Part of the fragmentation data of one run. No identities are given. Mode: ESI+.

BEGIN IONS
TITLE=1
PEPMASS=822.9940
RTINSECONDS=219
70.033 27
116.045 30
169.112 70
197.110 57
213.106 999
214.109 113
228.117 41
297.180 28
308.186 59
309.189 22
311.159 34
325.178 100
326.181 27
396.253 85
397.261 22
411.217 101
424.249 204
425.253 60
504.315 105
505.317 45
506.296 64
602.861 24
700.434 31
718.415 105
719.418 51
731.445 71
732.452 30
811.512 32
END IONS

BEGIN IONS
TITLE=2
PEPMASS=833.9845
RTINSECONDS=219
86.066 30
116.047 30
169.114 86
197.110 58
213.106 999
214.109 82
228.119 38
297.181 30
308.184 34
311.161 52
325.176 96
396.255 108
397.257 43
411.217 83
424.248 249
425.255 75
446.234 48
504.320 34
506.300 36
622.355 291
622.859 166
623.357 57
623.862 44
718.415 76
719.419 32
720.417 48
731.443 44
833.988 64
END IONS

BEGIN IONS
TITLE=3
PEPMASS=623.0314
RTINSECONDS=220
289.931 44
331.945 80
351.951 76
353.946 37
373.955 43
393.963 160
395.962 46
413.970 108
415.968 88
455.982 143
457.979 38
475.990 178
477.984 327
540.004 799
541.005 75
558.015 286
623.032 999
END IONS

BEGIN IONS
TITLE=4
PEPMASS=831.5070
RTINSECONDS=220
86.069 44
115.062 39
163.040 103
169.111 151
197.109 56
213.106 999
214.108 153
282.169 38
308.180 79
311.161 42
315.120 45
325.103 98
325.181 110
326.179 40
396.251 122
411.215 119
424.249 336
425.250 85
504.317 83
506.292 43
622.355 331
622.859 232
623.351 76
718.417 67
720.419 43
720.918 39
731.451 40
732.451 37
END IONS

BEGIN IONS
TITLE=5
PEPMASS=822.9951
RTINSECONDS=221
115.059 33
169.113 79
197.112 37
213.106 999
214.109 119
228.119 68
308.186 59
311.159 27
315.123 30
325.177 102
367.189 29
393.209 26
396.255 75
397.256 23
411.215 77
424.247 235
425.251 29
504.316 114
505.312 23
506.293 80
602.360 43
602.853 29
700.442 26
718.418 103
719.414 50
731.454 32
811.506 25
812.512 24
END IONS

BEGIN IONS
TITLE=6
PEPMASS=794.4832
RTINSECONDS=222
86.065 52
116.043 52
120.055 39
156.079 33
169.112 90
197.108 91
213.071 34
213.106 999
214.110 109
231.086 33
245.102 45
268.153 146
269.149 38
308.190 100
315.121 53
339.232 39
367.180 42
411.217 35
412.225 32
504.308 116
506.298 48
602.360 43
700.405 43
718.362 33
718.413 54
719.403 38
792.223 43
792.379 41
END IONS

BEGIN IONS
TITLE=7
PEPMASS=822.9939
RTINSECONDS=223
72.049 68
116.043 63
159.054 63
169.113 74
185.075 85
197.108 96
199.090 68
213.106 999
214.108 210
228.126 75
229.099 81
247.115 72
308.185 68
396.249 85
401.205 64
411.214 125
424.251 151
425.255 90
496.177 98
504.321 67
506.290 128
507.299 75
580.769 68
621.335 63
718.420 121
731.438 67
732.443 65
820.380 79
END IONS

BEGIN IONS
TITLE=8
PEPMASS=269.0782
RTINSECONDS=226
157.075 28
167.039 423
168.042 51
169.052 32
185.051 407
186.054 56
195.037 22
206.067 63
207.069 23
213.051 40
223.070 999
224.073 139
251.067 193
252.069 28
269.080 52
END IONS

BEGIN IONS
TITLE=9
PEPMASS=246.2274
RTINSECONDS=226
70.033 18
81.037 10
83.056 14
85.072 22
88.047 66
95.059 14
102.064 54
106.060 87
107.059 13
119.065 9
120.053 9
124.087 10
130.040 56
130.977 8
149.078 9
154.052 13
156.058 10
158.036 14
161.050 14
163.128 10
170.078 13
180.157 9
184.184 9
202.199 47
228.216 239
229.219 35
244.193 14
246.227 999
END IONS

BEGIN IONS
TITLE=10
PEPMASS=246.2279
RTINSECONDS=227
70.034 75
77.006 24
88.046 225
102.064 47
105.041 34
106.059 123
124.062 42
129.043 23
130.037 25
145.030 27
170.168 24
171.083 28
177.050 26
184.186 58
187.054 26
202.071 36
202.201 74
228.215 255
244.192 31
246.228 999
END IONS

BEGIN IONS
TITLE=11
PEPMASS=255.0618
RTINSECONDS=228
86.068 40
105.044 23
119.058 39
129.046 23
131.060 20
135.057 53
137.035 92
139.061 31
146.050 22
147.059 26
151.049 22
154.042 143
155.037 34
161.111 21
175.098 21
181.057 975
182.059 123
183.065 30
185.050 40
209.053 509
210.056 33
211.064 34
227.065 999
228.067 92
229.075 30
237.050 44
255.064 36
END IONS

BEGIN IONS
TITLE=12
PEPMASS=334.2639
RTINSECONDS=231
84.051 29
91.025 947
92.029 73
103.027 29
110.045 31
133.076 28
134.039 33
170.075 43
175.069 27
183.103 37
198.073 91
223.046 24
230.107 30
232.023 24
242.196 945
243.201 162
244.200 42
276.116 24
288.127 35
300.127 23
334.263 999
END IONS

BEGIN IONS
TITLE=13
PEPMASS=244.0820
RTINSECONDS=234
124.059 24
128.038 32
130.049 23
143.062 75
146.039 21
154.045 40
155.053 96
156.022 36
168.060 33
170.075 248
171.079 37
198.073 999
199.077 111
226.074 36
244.080 27
END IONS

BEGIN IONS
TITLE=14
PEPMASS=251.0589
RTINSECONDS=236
115.028 46
117.042 36
119.060 38
135.055 106
137.035 91
145.045 35
147.057 41
149.073 38
151.052 42
159.005 51
159.022 53
173.039 253
174.045 263
175.053 102
181.063 50
187.002 577
188.004 49
188.984 55
189.108 60
193.066 70
206.134 38
217.104 48
219.031 999
220.030 40
221.010 925
223.003 41
234.052 143
236.035 66
END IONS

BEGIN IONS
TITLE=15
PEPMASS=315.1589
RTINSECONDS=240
130.041 52
142.044 37
143.050 590
144.055 108
146.038 57
156.059 248
157.062 38
159.070 220
171.071 136
173.088 55
182.040 212
183.043 38
188.051 177
198.108 109
200.053 999
201.056 95
201.083 33
202.061 42
213.086 95
215.103 51
217.081 114
227.137 72
228.049 213
228.085 60
238.107 76
256.120 163
259.093 604
260.100 63
END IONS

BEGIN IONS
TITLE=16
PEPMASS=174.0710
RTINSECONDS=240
77.007 30
79.023 21
90.017 21
91.025 72
93.041 30
95.058 34
103.026 47
104.023 86
105.016 37
105.042 35
106.038 43
115.029 23
117.031 62
118.038 58
127.031 54
128.037 379
129.044 145
130.040 999
131.048 585
132.050 27
144.057 58
145.063 22
146.075 81
155.039 150
174.071 203
END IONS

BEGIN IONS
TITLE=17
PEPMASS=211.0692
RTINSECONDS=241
81.040 25
115.027 38
138.104 37
140.026 55
166.043 42
167.039 279
168.047 91
169.055 991
170.059 105
185.051 59
192.048 67
193.057 999
194.059 81
211.069 867
END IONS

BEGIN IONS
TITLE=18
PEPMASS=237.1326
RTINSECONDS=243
79.023 71
91.024 70
121.039 75
133.065 45
135.056 999
136.060 102
178.062 44
178.102 225
181.067 333
195.119 122
206.066 105
207.074 76
219.063 92
235.067 63
END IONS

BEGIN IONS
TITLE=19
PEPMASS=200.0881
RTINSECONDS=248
103.027 76
117.031 458
118.039 139
129.045 46
130.041 999
131.045 75
143.051 31
144.019 43
144.058 66
146.037 32
155.049 26
156.059 237
157.066 117
158.038 141
167.050 48
170.076 55
171.084 41
172.090 74
183.104 22
END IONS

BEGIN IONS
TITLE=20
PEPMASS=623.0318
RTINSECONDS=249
289.931 41
290.914 41
331.946 118
333.939 42
351.953 90
393.963 191
395.962 39
413.971 117
415.965 118
455.983 176
457.979 54
475.989 168
477.985 280
478.981 43
540.003 891
541.007 77
558.014 268
559.019 40
623.030 999
END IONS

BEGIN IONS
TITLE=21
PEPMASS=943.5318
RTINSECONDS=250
85.000 87
129.030 129
140.995 187
147.043 147
159.006 118
161.113 66
163.040 89
177.020 54
177.143 78
189.143 93
203.162 143
207.155 69
215.164 65
217.178 149
219.157 76
221.173 108
229.179 61
233.175 99
247.191 155
383.320 52
405.348 139
423.356 999
424.360 296
425.359 66
441.367 802
442.370 298
599.395 139
600.397 73
END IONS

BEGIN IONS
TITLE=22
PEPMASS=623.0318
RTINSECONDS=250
269.924 43
331.945 87
351.953 64
353.946 50
393.964 127
413.972 116
415.967 110
455.981 168
457.976 51
475.990 192
477.987 341
478.983 43
540.004 842
541.007 111
558.015 259
623.031 999
END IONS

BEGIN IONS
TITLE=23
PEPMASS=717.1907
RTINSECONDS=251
585.151 35
587.144 32
626.150 47
628.152 34
639.159 80
640.155 53
641.154 42
642.155 31
643.152 33
644.160 445
645.164 221
646.159 305
647.162 163
648.156 120
649.166 28
657.168 306
658.169 126
659.170 168
660.164 71
661.167 86
681.176 39
682.171 22
699.180 38
701.180 27
702.169 60
703.177 26
704.177 22
717.192 999
END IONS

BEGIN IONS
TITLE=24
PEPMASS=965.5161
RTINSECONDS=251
365.097 55
507.125 153
717.199 92
719.187 103
720.201 62
739.170 55
757.133 57
761.153 62
873.800 55
965.511 999
END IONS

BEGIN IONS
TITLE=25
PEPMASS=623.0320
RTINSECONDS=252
287.937 39
289.931 57
290.917 40
331.941 76
351.952 58
353.946 46
354.930 42
393.965 169
413.971 127
415.966 100
455.982 125
475.992 174
477.986 370
478.987 42
540.004 905
541.006 93
558.016 308
623.031 999
END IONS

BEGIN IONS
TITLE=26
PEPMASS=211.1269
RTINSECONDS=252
70.034 35
96.040 41
98.033 88
121.050 383
122.037 34
122.058 999
138.104 51
140.028 67
153.046 46
154.047 88
155.047 35
167.040 56
169.054 470
181.067 32
183.133 34
185.055 34
192.051 37
193.058 166
194.107 31
197.084 38
211.127 52
END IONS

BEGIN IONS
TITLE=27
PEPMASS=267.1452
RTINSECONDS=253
95.057 63
119.061 51
121.025 68
135.055 174
137.036 54
147.058 68
148.039 489
149.042 335
149.072 98
160.041 137
161.047 53
163.996 126
164.998 113
166.052 68
179.019 206
180.021 267
181.020 155
181.066 80
182.024 50
189.108 49
196.047 999
197.049 929
198.044 410
206.137 98
207.084 59
208.047 557
209.050 755
210.044 234
END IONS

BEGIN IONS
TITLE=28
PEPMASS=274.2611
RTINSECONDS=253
70.033 30
71.054 5
88.046 89
102.064 37
106.059 91
212.218 16
230.231 30
231.235 6
256.249 183
257.253 22
258.253 6
274.261 999
END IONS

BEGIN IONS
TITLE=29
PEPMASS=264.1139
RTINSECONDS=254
121.025 39
123.041 24
148.039 331
149.043 24
154.021 21
160.040 37
163.994 95
166.051 79
179.019 246
181.022 83
196.047 999
197.048 72
198.044 36
208.047 719
209.050 61
END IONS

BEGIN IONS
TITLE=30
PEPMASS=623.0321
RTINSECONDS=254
274.921 37
331.944 71
351.949 66
353.946 39
393.962 149
413.971 92
415.968 112
455.982 163
475.989 178
477.986 324
540.004 888
541.011 105
558.014 324
623.031 999
END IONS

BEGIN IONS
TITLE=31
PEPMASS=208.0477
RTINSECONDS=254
104.022 51
105.042 39
114.066 21
115.026 37
116.025 20
117.033 51
118.043 57
120.057 21
128.037 59
129.046 23
130.040 682
131.045 82
132.057 28
133.031 24
143.051 27
144.057 294
145.065 317
146.070 66
155.042 24
160.092 61
161.093 43
163.994 84
169.053 28
173.063 278
179.018 49
188.088 999
189.090 135
193.058 24
END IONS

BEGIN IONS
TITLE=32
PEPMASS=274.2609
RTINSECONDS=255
70.034 12
71.036 6
71.053 12
76.976 5
84.052 7
86.031 6
88.047 96
89.049 6
102.062 55
103.067 6
106.059 106
107.060 6
157.086 5
212.217 7
230.235 45
256.249 176
257.252 30
274.261 999
END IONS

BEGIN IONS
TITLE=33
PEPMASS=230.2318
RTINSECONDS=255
96.060 43
116.966 40
124.063 46
156.057 44
184.099 48
212.221 320
213.223 48
228.088 54
230.231 999
END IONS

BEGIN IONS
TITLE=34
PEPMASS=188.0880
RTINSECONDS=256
84.050 40
103.026 47
105.029 40
106.039 67
117.031 83
118.038 67
130.040 999
131.045 59
142.098 41
142.134 40
143.053 49
144.057 454
145.066 130
186.093 38
188.086 232
END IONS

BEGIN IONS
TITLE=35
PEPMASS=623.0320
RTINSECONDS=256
269.922 44
329.947 41
331.945 108
351.951 55
353.946 48
393.964 155
413.970 101
415.966 121
455.983 179
475.991 178
477.984 376
540.003 854
541.005 90
558.015 259
623.033 999
END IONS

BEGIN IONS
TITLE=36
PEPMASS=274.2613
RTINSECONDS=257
70.033 67
74.030 27
84.052 24
88.008 29
88.046 71
91.027 41
106.059 80
120.049 36
179.087 39
230.229 55
235.156 38
254.103 27
254.235 27
256.249 123
272.183 32
274.261 999
END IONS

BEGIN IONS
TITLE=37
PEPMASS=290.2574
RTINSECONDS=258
74.029 42
84.051 54
84.925 41
88.047 241
110.045 35
118.061 165
122.055 75
132.069 40
140.975 36
169.101 37
184.092 60
216.067 47
228.218 47
230.013 46
242.233 999
243.237 111
272.242 45
290.256 427
END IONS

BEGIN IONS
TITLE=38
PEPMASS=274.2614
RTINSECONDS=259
85.073 48
86.030 79
91.025 25
100.048 232
106.058 44
107.022 25
118.061 39
135.053 28
191.069 25
254.234 999
255.235 226
256.251 103
272.246 127
274.259 374
END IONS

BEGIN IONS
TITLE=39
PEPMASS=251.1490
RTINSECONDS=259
81.041 70
84.051 55
86.032 44
95.019 58
95.055 53
109.074 89
119.063 55
123.054 52
133.042 73
135.057 999
136.065 72
149.073 49
179.053 48
181.064 196
191.122 48
196.040 47
209.137 134
210.135 44
251.152 56
END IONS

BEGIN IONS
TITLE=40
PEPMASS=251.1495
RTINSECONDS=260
81.042 59
95.056 101
105.043 87
107.058 47
135.057 999
135.093 58
136.063 118
139.052 88
149.072 105
162.068 50
175.127 48
179.056 50
181.066 185
206.149 47
209.134 247
END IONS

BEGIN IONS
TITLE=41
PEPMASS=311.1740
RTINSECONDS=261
70.033 37
97.034 33
109.002 46
111.016 86
125.035 35
130.977 64
135.018 42
151.058 32
153.030 108
154.035 33
163.015 32
163.086 36
181.034 50
182.992 32
191.089 190
209.100 999
210.101 54
237.097 195
268.285 32
294.114 117
295.117 37
END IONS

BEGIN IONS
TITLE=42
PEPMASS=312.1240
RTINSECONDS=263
70.032 21
97.074 25
167.039 773
168.045 70
181.054 39
185.052 999
186.056 138
194.051 56
195.035 197
213.047 360
214.055 44
248.104 227
249.106 35
266.115 693
267.118 111
295.049 60
END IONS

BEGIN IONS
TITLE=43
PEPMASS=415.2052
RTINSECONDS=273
91.025 38
107.058 101
117.044 22
119.060 999
120.064 115
133.040 27
135.056 159
END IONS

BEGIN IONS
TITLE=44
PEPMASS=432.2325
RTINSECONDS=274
91.026 46
107.058 235
108.062 55
111.018 31
119.060 999
120.063 114
129.029 70
130.026 35
133.042 30
135.056 634
136.058 72
166.016 21
281.125 32
END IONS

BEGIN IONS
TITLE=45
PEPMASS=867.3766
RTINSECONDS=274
437.187 53
438.191 26
453.162 999
454.166 294
455.166 127
END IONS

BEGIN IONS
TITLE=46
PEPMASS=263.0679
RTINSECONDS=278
140.026 103
167.039 999
168.043 110
185.051 659
186.055 57
213.049 28
END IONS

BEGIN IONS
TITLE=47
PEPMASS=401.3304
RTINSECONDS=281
70.033 263
84.051 55
97.074 49
112.056 31
113.043 94
115.060 999
116.045 371
117.051 36
129.078 42
130.065 64
133.074 82
139.063 40
141.043 62
147.089 48
158.070 176
159.053 43
175.099 68
340.276 113
341.277 29
347.295 43
365.309 85
366.294 63
381.307 29
382.297 48
383.315 92
384.304 82
399.324 280
401.330 53
END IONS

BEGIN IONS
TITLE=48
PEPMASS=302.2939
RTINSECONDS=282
88.047 84
106.061 51
135.095 62
145.081 88
161.109 45
187.137 68
201.147 186
247.155 76
284.285 71
302.295 999
END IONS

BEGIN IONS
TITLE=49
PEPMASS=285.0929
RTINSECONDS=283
87.992 21
143.062 22
155.050 28
170.076 103
198.073 999
199.076 120
END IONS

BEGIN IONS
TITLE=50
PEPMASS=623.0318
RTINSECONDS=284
125.967 51
269.923 40
289.929 59
331.944 104
351.952 68
353.950 40
393.964 188
413.971 137
415.966 137
455.983 178
457.983 48
475.991 204
477.985 301
540.004 922
541.004 127
558.014 311
623.032 999
END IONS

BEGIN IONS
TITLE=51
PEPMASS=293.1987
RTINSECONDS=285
95.057 22
109.039 87
123.056 166
135.057 104
159.096 21
167.119 25
179.123 999
180.126 88
275.188 23
293.198 116
END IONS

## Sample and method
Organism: Amycolatopsis sp. AA4
MS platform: impact HD
Study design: Amycolatopsis sp. AA4 was grown on ISP2 agar and extracted to profile its metabolites by LC-MS/MS. Culture extracts are run alongside uninoculated medium controls, analysis blanks and pooled QC samples.
Sample: medium: ISP2 agar; method: C18 reversed phase, positive ESI, Q-TOF (impact HD); genome: CP024894; strain: AA4; extract: 50% methanol in water; time: 4 days
Project: Amycolatopsis sp AA4 - small dataset
